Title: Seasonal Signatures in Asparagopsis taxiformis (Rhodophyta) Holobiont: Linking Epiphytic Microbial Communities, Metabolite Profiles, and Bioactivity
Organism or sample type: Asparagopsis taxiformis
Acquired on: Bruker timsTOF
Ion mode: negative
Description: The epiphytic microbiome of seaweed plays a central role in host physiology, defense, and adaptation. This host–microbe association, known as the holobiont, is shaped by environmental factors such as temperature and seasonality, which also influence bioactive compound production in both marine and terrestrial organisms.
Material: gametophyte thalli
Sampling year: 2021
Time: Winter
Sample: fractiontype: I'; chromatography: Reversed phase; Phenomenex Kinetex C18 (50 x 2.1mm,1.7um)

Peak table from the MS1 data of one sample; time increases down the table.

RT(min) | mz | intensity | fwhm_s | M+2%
0.29 | 400.8681 | 1.6e3 | 7 | -
0.49 | 235.0824 | 2.9e3 | 10 | -
0.49 | 166.0544 | 2.8e3 | 9 | -
0.49 | 296.9272 | 2.3e3 | 7 | -
0.52 | 496.9578 | 2.7e3 | 8 | -
0.52 | 437.0053 | 2.4e3 | 6 | -
0.56 | 262.8911 | 2.8e3 | 9 | -
0.58 | 396.9720 | 2.4e3 | 6 | -
0.60 | 180.9263 | 2.5e3 | 5 | -
0.60 | 314.9694 | 2.2e3 | 5 | -
0.62 | 234.9759 | 2.3e3 | 34 | -
0.62 | 246.8982 | 1.9e3 | 15 | -
0.64 | 460.9813 | 1.4e3 | 8 | -
0.66 | 718.3142 | 1.6e3 | 16 | -
0.66 | 544.9630 | 1.4e3 | 5 | -
0.69 | 136.8917 | 2.0e3 | 7 | -
0.69 | 286.8911 | 1.7e3 | 13 | -
0.71 | 226.8306 | 2.2e3 | 12 | -
0.71 | 352.8626 | 1.9e3 | 17 | -
0.71 | 592.9676 | 1.7e3 | 5 | -
0.71 | 392.8553 | 1.5e3 | 7 | -
0.71 | 178.8442 | 1.5e3 | 5 | -
0.71 | 180.8422 | 1.3e3 | 6 | -
0.72 | 487.0041 | 1.9e3 | 7 | -
0.72 | 337.0496 | 1.9e3 | 14 | -
0.72 | 458.8265 | 1.6e3 | 6 | -
0.74 | 440.8606 | 2.8e3 | 13 | -
0.74 | 506.8324 | 2.0e3 | 16 | -
0.74 | 612.7975 | 1.5e3 | 4 | -
0.74 | 201.0257 | 1.2e3 | 6 | -
0.76 | 403.0206 | 2.3e3 | 15 | -
0.76 | 118.9519 | 1.9e3 | 30 | -
0.85 | 370.8727 | 1.2e3 | 9 | -
0.87 | 162.9601 | 1.7e3 | 23 | -
0.89 | 270.9424 | 1.6e3 | 11 | -
0.94 | 224.9159 | 1.7e3 | 22 | -
0.94 | 196.9038 | 1.4e3 | 18 | -
0.94 | 718.3153 | 1.2e3 | 7 | -
0.96 | 264.9086 | 1.5e3 | 23 | -
0.97 | 144.9755 | 2.5e3 | 49 | -
0.97 | 346.8481 | 1.5e3 | 22 | -
1.01 | 272.8837 | 1.9e3 | 41 | -
1.04 | 140.9784 | 1.5e3 | 20 | -
1.06 | 176.8953 | 2.1e3 | 275 | -
1.20 | 134.9233 | 1.4e3 | 10 | -
1.27 | 196.9036 | 1.3e3 | 11 | -
1.27 | 121.0295 | 1.2e3 | 7 | -
1.33 | 246.9300 | 1.9e3 | 12 | -
1.35 | 234.9759 | 1.4e3 | 10 | -
1.57 | 246.9297 | 1.5e3 | 10 | -
1.57 | 176.9358 | 1.1e3 | 8 | -
1.66 | 196.9028 | 1.3e3 | 7 | -
1.80 | 156.9434 | 1.6e3 | 12 | -
1.83 | 312.9139 | 1.1e3 | 9 | -
1.92 | 272.8840 | 1.4e3 | 23 | -
1.95 | 143.9156 | 2.4e3 | 272 | -
1.95 | 288.8875 | 1.3e3 | 15 | -
2.04 | 174.9926 | 1.7e3 | 60 | -
2.09 | 312.9141 | 1.3e3 | 8 | -
2.21 | 234.9761 | 1.8e3 | 111 | -
2.35 | 134.9234 | 2.0e3 | 124 | -
2.52 | 162.9602 | 1.3e3 | 9 | -
2.52 | 288.8873 | 1.2e3 | 25 | -
2.59 | 156.9434 | 1.6e3 | 78 | -
2.67 | 288.8875 | 1.2e3 | 9 | -
3.05 | 346.8479 | 1.4e3 | 13 | -
3.32 | 346.8487 | 1.3e3 | 7 | -
3.49 | 346.8463 | 1.4e3 | 14 | -
3.53 | 174.9925 | 1.2e3 | 5 | -
3.79 | 196.9033 | 1.3e3 | 10 | -
3.92 | 204.9709 | 1.4e3 | 6 | -
3.97 | 255.2330 | 1.4e3 | 9 | -
4.01 | 224.9165 | 1.4e3 | 10 | -
4.03 | 346.8488 | 1.6e3 | 41 | -
4.11 | 134.9234 | 2.2e3 | 65 | -
4.13 | 272.8837 | 1.9e3 | 151 | -
4.20 | 306.8975 | 1.9e3 | 125 | -
4.23 | 255.2330 | 1.2e3 | 9 | -
4.30 | 244.8750 | 1.5e3 | 11 | -
4.32 | 156.9433 | 1.9e3 | 151 | -
4.35 | 196.9031 | 1.4e3 | 14 | -
4.44 | 264.9256 | 1.3e3 | 10 | -
4.45 | 204.9712 | 1.5e3 | 16 | -
4.45 | 118.9271 | 1.3e3 | 15 | -
4.47 | 264.9086 | 1.5e3 | 27 | -
4.47 | 437.1930 | 1.3e3 | 8 | -
4.49 | 500.8154 | 1.7e3 | 71 | -
4.49 | 144.9653 | 1.4e3 | 12 | -
4.54 | 291.8961 | 1.4e3 | 11 | -
4.57 | 288.8875 | 2.3e3 | 150 | -
4.57 | 182.9891 | 1.5e3 | 5 | -
4.59 | 434.8448 | 2.2e3 | 116 | -
4.64 | 495.2815 | 2.8e3 | 8 | -
4.64 | 178.9032 | 1.5e3 | 10 | -
4.68 | 179.0352 | 2.0e3 | 11 | -
4.73 | 262.9079 | 1.4e3 | 40 | -
4.75 | 138.9106 | 1.4e3 | 36 | -
4.76 | 264.1588 | 1.7e3 | 7 | -
4.76 | 270.9430 | 1.4e3 | 29 | -
4.78 | 134.9235 | 1.3e3 | 10 | -
4.78 | 201.0256 | 1.3e3 | 9 | -
4.81 | 196.9034 | 1.3e3 | 7 | -
4.85 | 166.9575 | 1.4e3 | 12 | -
4.85 | 272.8840 | 1.3e3 | 6 | -
4.87 | 627.3599 | 2.3e3 | 5 | -
4.87 | 253.0932 | 1.2e3 | 9 | -
4.89 | 346.8490 | 1.2e3 | 6 | -
4.92 | 308.9627 | 1.4e3 | 7 | -
5.03 | 154.1239 | 2.6e3 | 7 | -
5.12 | 299.0448 | 2.7e3 | 27 | -
5.16 | 184.9684 | 1.2e3 | 8 | -
5.21 | 270.9427 | 1.3e3 | 15 | -
5.23 | 351.2162 | 1.2e3 | 7 | -
5.28 | 301.0523 | 2.8e3 | 32 | -
5.30 | 144.9649 | 1.7e3 | 91 | -
5.32 | 241.0753 | 2.3e3 | 28 | -
5.34 | 407.0165 | 1.6e3 | 24 | -
5.38 | 339.0032 | 2.4e3 | 27 | -
5.42 | 310.9353 | 1.5e3 | 13 | -
5.42 | 586.1379 | 1.5e3 | 5 | -
5.49 | 567.0791 | 1.8e3 | 5 | -
5.57 | 166.9574 | 2.0e3 | 81 | -
5.62 | 500.8156 | 1.6e3 | 33 | -
5.64 | 376.9067 | 1.8e3 | 75 | -
5.64 | 262.9075 | 1.1e3 | 9 | -
5.65 | 204.9708 | 1.7e3 | 79 | -
5.70 | 347.8867 | 1.7e3 | 17 | -
5.70 | 195.1392 | 1.7e3 | 5 | -
5.70 | 306.8978 | 1.5e3 | 20 | -
5.72 | 310.8779 | 2.8e3 | 79 | -
5.72 | 284.8679 | 1.5e3 | 22 | -
5.76 | 243.1606 | 2.3e3 | 7 | -
5.76 | 167.1442 | 2.0e3 | 6 | -
5.78 | 244.8750 | 2.8e3 | 80 | -
5.78 | 540.5810 | 1.4e3 | 4 | -
5.80 | 244.9060 | 2.7e3 | 132 | -
5.80 | 456.8345 | 1.8e3 | 63 | -
5.83 | 253.0933 | 1.5e3 | 25 | -
5.85 | 434.8583 | 2.9e3 | 4 | -
5.85 | 161.1003 | 1.6e3 | 28 | -
5.85 | 143.9156 | 1.5e3 | 33 | -
5.87 | 102.0561 | 1.6e3 | 4 | -
5.87 | 416.8992 | 1.2e3 | 5 | -
5.90 | 288.8877 | 1.9e3 | 64 | -
5.90 | 546.8254 | 1.4e3 | 30 | -
5.95 | 237.0986 | 1.3e3 | 11 | -
5.97 | 507.1620 | 2.4e3 | 16 | -
5.97 | 248.0803 | 2.3e3 | 10 | -
5.97 | 519.1492 | 1.8e3 | 8 | -
5.97 | 184.9681 | 1.6e3 | 75 | -
5.99 | 497.1671 | 2.1e3 | 11 | -
5.99 | 612.7967 | 1.8e3 | 60 | -
5.99 | 284.8673 | 1.3e3 | 8 | -
6.01 | 547.1542 | 1.5e3 | 12 | -
6.04 | 441.1899 | 2.6e3 | 19 | -
6.04 | 255.1601 | 1.7e3 | 9 | -
6.08 | 176.8954 | 1.6e3 | 56 | -
6.10 | 156.9432 | 1.4e3 | 15 | -
6.12 | 311.2232 | 1.8e3 | 12 | -
6.12 | 310.9351 | 1.7e3 | 63 | -
6.14 | 211.1702 | 2.5e3 | 4 | -
6.14 | 569.2641 | 2.2e3 | 6 | -
6.16 | 299.1628 | 2.6e3 | 6 | -
6.16 | 377.1056 | 2.4e3 | 6 | -
6.19 | 497.2518 | 2.0e3 | 4 | -
6.21 | 204.9708 | 1.9e3 | 31 | -
6.23 | 241.2174 | 1.5e3 | 27 | -
6.23 | 277.1450 | 1.3e3 | 8 | -
6.25 | 246.9427 | 1.8e3 | 89 | -
6.27 | 506.8322 | 2.9e3 | 68 | -
6.27 | 313.1575 | 2.3e3 | 10 | -
6.27 | 118.9271 | 1.9e3 | 130 | -
6.27 | 284.8676 | 1.3e3 | 16 | -
6.27 | 416.8995 | 1.1e3 | 17 | -
6.29 | 178.9030 | 2.3e3 | 135 | -
6.29 | 269.2125 | 1.4e3 | 6 | -
6.31 | 311.2224 | 2.0e3 | 8 | -
6.31 | 306.8977 | 1.2e3 | 13 | -
6.35 | 270.9427 | 1.9e3 | 69 | -
6.38 | 138.9105 | 2.2e3 | 132 | -
6.38 | 156.9212 | 1.2e3 | 29 | -
6.40 | 337.2362 | 2.0e3 | 4 | -
6.40 | 546.8252 | 1.5e3 | 20 | -
6.42 | 416.8420 | 2.7e3 | 73 | -
6.42 | 315.1966 | 1.9e3 | 6 | -
6.45 | 144.9647 | 1.5e3 | 41 | -
6.47 | 329.2333 | 1.8e3 | 6 | -
6.47 | 286.8908 | 1.7e3 | 46 | -
6.49 | 327.2181 | 2.2e3 | 10 | -
6.49 | 352.8634 | 1.9e3 | 61 | -
6.51 | 255.2331 | 1.2e3 | 8 | -
6.54 | 185.1546 | 2.5e3 | 5 | -
6.60 | 246.8984 | 1.7e3 | 87 | -
6.62 | 677.1800 | 2.2e3 | 6 | -
6.65 | 480.9709 | 2.7e3 | 6 | -
6.65 | 431.1708 | 2.6e3 | 6 | -
6.65 | 429.1552 | 1.6e3 | 6 | -
6.72 | 279.1807 | 2.9e3 | 17 | -
6.74 | 489.1127 | 2.0e3 | 14 | -
6.76 | 295.2280 | 2.6e3 | 10 | -
6.76 | 577.2674 | 1.8e3 | 5 | -
6.78 | 575.2494 | 1.8e3 | 5 | -
6.78 | 263.1330 | 1.8e3 | 5 | -
6.81 | 267.0247 | 2.9e3 | 7 | -
6.81 | 633.2427 | 2.4e3 | 5 | -
6.81 | 611.2605 | 2.1e3 | 7 | -
6.81 | 613.2132 | 1.9e3 | 5 | -
6.83 | 431.2204 | 2.5e3 | 5 | -
6.87 | 709.1620 | 1.7e3 | 9 | -
6.92 | 285.2070 | 1.7e3 | 24 | -
6.94 | 435.1435 | 2.7e3 | 8 | -
6.94 | 195.9054 | 1.5e3 | 12 | -
6.94 | 166.9574 | 1.3e3 | 15 | -
6.94 | 184.9678 | 1.3e3 | 8 | -
6.94 | 317.2120 | 1.2e3 | 8 | -
6.96 | 357.2645 | 2.0e3 | 7 | -
6.98 | 543.1211 | 2.5e3 | 16 | -
6.98 | 415.1747 | 2.4e3 | 16 | -
6.98 | 413.1952 | 2.4e3 | 9 | -
6.98 | 503.1283 | 2.4e3 | 16 | -
6.98 | 373.2040 | 2.0e3 | 5 | -
6.98 | 118.9269 | 1.7e3 | 42 | -
7.00 | 363.2186 | 1.5e3 | 17 | -
7.11 | 635.2251 | 2.3e3 | 9 | -
7.11 | 615.2260 | 2.0e3 | 7 | -
7.11 | 657.2064 | 2.0e3 | 8 | -
7.11 | 299.0446 | 2.0e3 | 12 | -
7.11 | 683.2329 | 1.9e3 | 7 | -
7.18 | 449.1589 | 2.2e3 | 7 | -
7.20 | 235.1346 | 2.4e3 | 7 | -
7.20 | 583.1968 | 2.2e3 | 9 | -
7.25 | 429.1906 | 2.4e3 | 10 | -
7.25 | 427.2112 | 2.2e3 | 10 | -
7.25 | 517.1453 | 2.1e3 | 8 | -
7.25 | 557.1371 | 1.7e3 | 8 | -
7.28 | 326.2706 | 2.3e3 | 5 | -
7.30 | 321.2284 | 2.9e3 | 21 | -
7.32 | 244.8752 | 1.6e3 | 27 | -
7.34 | 310.8775 | 1.7e3 | 9 | -
7.34 | 383.2443 | 1.7e3 | 8 | -
7.34 | 350.8710 | 1.3e3 | 13 | -
7.36 | 469.2821 | 1.4e3 | 8 | -
7.37 | 388.2525 | 1.9e3 | 5 | -
7.39 | 138.9106 | 1.5e3 | 17 | -
7.41 | 440.8608 | 1.5e3 | 16 | -
7.43 | 463.1750 | 2.5e3 | 7 | -
7.47 | 609.4003 | 2.8e3 | 7 | -
7.51 | 689.3515 | 2.5e3 | 5 | -
7.51 | 144.9648 | 1.1e3 | 23 | -
7.53 | 699.3802 | 2.8e3 | 5 | -
7.53 | 288.2265 | 2.7e3 | 45 | -
7.53 | 449.3272 | 2.6e3 | 6 | -
7.53 | 371.3164 | 1.5e3 | 5 | -
7.53 | 267.2340 | 1.1e3 | 6 | -
7.55 | 340.2857 | 2.2e3 | 4 | -
7.55 | 333.2476 | 1.8e3 | 10 | -
7.57 | 777.3738 | 1.5e3 | 4 | -
7.58 | 221.0673 | 1.2e3 | 10 | -
7.60 | 369.3010 | 2.3e3 | 8 | -
7.60 | 178.9032 | 1.1e3 | 6 | -
7.62 | 440.8609 | 1.1e3 | 7 | -
7.64 | 138.9105 | 1.6e3 | 17 | -
7.64 | 350.8702 | 1.2e3 | 24 | -
7.68 | 244.9062 | 1.8e3 | 52 | -
7.70 | 251.2023 | 2.7e3 | 7 | -
7.72 | 371.3171 | 2.4e3 | 5 | -
7.72 | 144.9757 | 1.7e3 | 10 | -
7.80 | 469.2847 | 2.6e3 | 6 | -
7.84 | 244.8747 | 1.3e3 | 7 | -
7.86 | 144.9756 | 1.3e3 | 13 | -
7.88 | 180.9262 | 1.8e3 | 49 | -
7.90 | 377.2828 | 2.6e3 | 6 | -
7.92 | 246.8983 | 2.4e3 | 73 | -
7.92 | 388.1553 | 2.3e3 | 7 | -
7.92 | 286.8908 | 2.0e3 | 67 | -
7.92 | 441.2630 | 1.6e3 | 12 | -
7.94 | 435.2420 | 2.2e3 | 6 | -
7.94 | 288.2261 | 1.6e3 | 7 | -
7.97 | 352.8627 | 2.3e3 | 49 | -
7.97 | 269.2122 | 1.5e3 | 32 | -
7.99 | 887.4801 | 1.8e3 | 20 | -
8.03 | 535.2118 | 1.5e3 | 20 | -
8.05 | 469.2372 | 2.5e3 | 96 | -
8.05 | 421.3083 | 2.4e3 | 5 | -
8.05 | 383.1745 | 1.7e3 | 8 | -
8.07 | 627.2951 | 1.7e3 | 4 | -
8.08 | 421.1484 | 1.7e3 | 9 | -
8.12 | 465.3343 | 2.0e3 | 4 | -
8.14 | 475.3423 | 2.6e3 | 5 | -
8.14 | 443.3010 | 1.6e3 | 6 | -
8.14 | 461.3641 | 1.6e3 | 4 | -
8.15 | 391.2524 | 2.5e3 | 6 | -
8.21 | 391.2999 | 2.2e3 | 10 | -
8.21 | 403.2888 | 2.0e3 | 44 | -
8.21 | 331.2867 | 1.7e3 | 12 | -
8.27 | 489.2685 | 2.3e3 | 77 | -
8.27 | 364.2855 | 1.5e3 | 6 | -
8.32 | 443.1413 | 2.6e3 | 45 | -
8.34 | 471.3479 | 2.8e3 | 12 | -
8.34 | 435.2776 | 1.7e3 | 6 | -
8.37 | 479.3513 | 2.0e3 | 5 | -
8.37 | 327.1795 | 1.8e3 | 37 | -
8.37 | 327.2727 | 1.2e3 | 18 | -
8.41 | 134.9733 | 2.2e3 | 79 | -
8.41 | 802.4491 | 1.3e3 | 11 | -
8.43 | 303.2324 | 2.7e3 | 7 | -
8.47 | 345.2832 | 2.0e3 | 99 | -
8.47 | 369.2810 | 1.6e3 | 35 | -
8.47 | 511.3286 | 1.4e3 | 16 | -
8.49 | 699.4893 | 1.6e3 | 13 | -
8.51 | 872.4906 | 1.4e3 | 13 | -
8.54 | 801.4453 | 2.6e3 | 17 | -
8.54 | 743.5164 | 1.4e3 | 14 | -
8.59 | 172.8431 | 1.2e3 | 19 | -
8.65 | 507.3694 | 2.3e3 | 30 | -
8.67 | 365.2188 | 2.6e3 | 37 | -
8.67 | 236.1059 | 1.4e3 | 20 | -
8.70 | 681.3215 | 1.6e3 | 28 | -
8.74 | 815.4623 | 1.9e3 | 13 | -
8.74 | 655.4589 | 1.8e3 | 40 | -
8.77 | 116.9725 | 2.0e3 | 85 | -
8.77 | 517.2911 | 1.7e3 | 33 | -
8.80 | 481.3300 | 2.8e3 | 6 | -
8.80 | 522.3830 | 2.0e3 | 18 | -
8.80 | 593.4790 | 1.4e3 | 27 | -
8.80 | 782.4736 | 1.4e3 | 9 | -
8.80 | 590.3384 | 1.2e3 | 12 | -
8.85 | 305.2485 | 2.6e3 | 16 | -
8.85 | 702.3310 | 1.8e3 | 33 | -
8.85 | 496.2822 | 1.7e3 | 42 | -
8.85 | 368.3170 | 1.6e3 | 7 | -
8.85 | 885.5035 | 1.5e3 | 10 | -
8.85 | 841.4794 | 1.4e3 | 10 | -
8.87 | 476.2761 | 2.3e3 | 47 | -
8.87 | 805.4785 | 1.6e3 | 9 | -
8.87 | 842.4803 | 1.3e3 | 12 | -
8.87 | 677.2801 | 1.3e3 | 18 | -
8.87 | 527.2038 | 1.2e3 | 24 | -
8.89 | 521.2201 | 2.7e3 | 47 | -
8.89 | 154.9474 | 2.5e3 | 106 | -
8.89 | 640.3035 | 2.1e3 | 52 | -
8.92 | 411.2586 | 2.4e3 | 75 | -
8.92 | 172.9580 | 2.4e3 | 81 | -
8.92 | 523.2167 | 1.7e3 | 42 | -
8.92 | 659.2813 | 1.3e3 | 14 | -
8.92 | 678.2783 | 1.3e3 | 25 | -
8.95 | 525.2112 | 2.0e3 | 60 | -
8.95 | 666.3031 | 1.8e3 | 44 | -
8.95 | 237.9159 | 1.6e3 | 40 | -
8.98 | 534.3827 | 1.4e3 | 14 | -
9.04 | 411.1697 | 2.4e3 | 156 | -
9.04 | 889.4526 | 1.4e3 | 7 | -
9.07 | 425.1856 | 2.1e3 | 42 | -
9.10 | 633.5293 | 2.3e3 | 7 | -
9.13 | 815.5868 | 1.5e3 | 24 | -
9.13 | 339.2365 | 1.2e3 | 17 | -
9.19 | 704.5706 | 1.6e3 | 13 | -
9.22 | 783.4812 | 2.9e3 | 19 | -
9.22 | 512.3299 | 2.4e3 | 11 | -
9.22 | 176.9496 | 1.4e3 | 30 | -
9.26 | 236.1061 | 1.3e3 | 11 | -
9.29 | 297.2440 | 2.0e3 | 128 | -
9.29 | 507.3696 | 1.8e3 | 28 | -
9.29 | 114.9345 | 1.1e3 | 9 | -
9.32 | 947.4045 | 2.2e3 | 8 | -
9.32 | 795.4813 | 2.1e3 | 9 | -
9.32 | 864.5209 | 1.6e3 | 37 | -
9.35 | 127.0015 | 1.7e3 | 49 | -
9.35 | 718.4765 | 1.6e3 | 51 | -
9.35 | 865.5675 | 1.4e3 | 19 | -
9.35 | 471.2725 | 1.3e3 | 21 | -
9.41 | 600.5474 | 2.4e3 | 15 | -
9.41 | 797.4974 | 1.6e3 | 8 | -
9.41 | 218.8317 | 1.4e3 | 21 | -
9.41 | 703.4578 | 1.2e3 | 23 | -
9.44 | 705.5781 | 1.7e3 | 24 | -
9.47 | 488.2578 | 2.6e3 | 13 | -
9.47 | 700.5210 | 2.4e3 | 11 | -
9.51 | 612.2718 | 2.0e3 | 8 | -
9.51 | 638.2731 | 2.0e3 | 11 | -
9.54 | 598.4523 | 2.8e3 | 8 | -
9.54 | 701.4418 | 1.8e3 | 8 | -
9.57 | 328.2862 | 2.7e3 | 11 | -
9.60 | 439.3797 | 2.7e3 | 13 | -
9.63 | 122.9696 | 2.7e3 | 13 | -
9.66 | 381.3737 | 1.6e3 | 23 | -
9.72 | 925.4088 | 2.5e3 | 9 | -
9.76 | 187.0976 | 2.7e3 | 11 | -
9.76 | 456.2704 | 1.7e3 | 28 | -
9.79 | 563.4326 | 1.5e3 | 19 | -
9.82 | 468.2501 | 2.6e3 | 9 | -
9.82 | 648.2484 | 2.5e3 | 9 | -
9.82 | 435.2970 | 2.3e3 | 62 | -
9.82 | 563.3410 | 1.9e3 | 24 | -
9.82 | 652.2857 | 1.9e3 | 8 | -
9.82 | 601.4273 | 1.6e3 | 23 | -
9.82 | 565.2452 | 1.1e3 | 9 | -
9.85 | 423.4210 | 2.5e3 | 62 | -
9.85 | 563.2488 | 2.2e3 | 64 | -
9.85 | 556.2691 | 1.3e3 | 57 | -
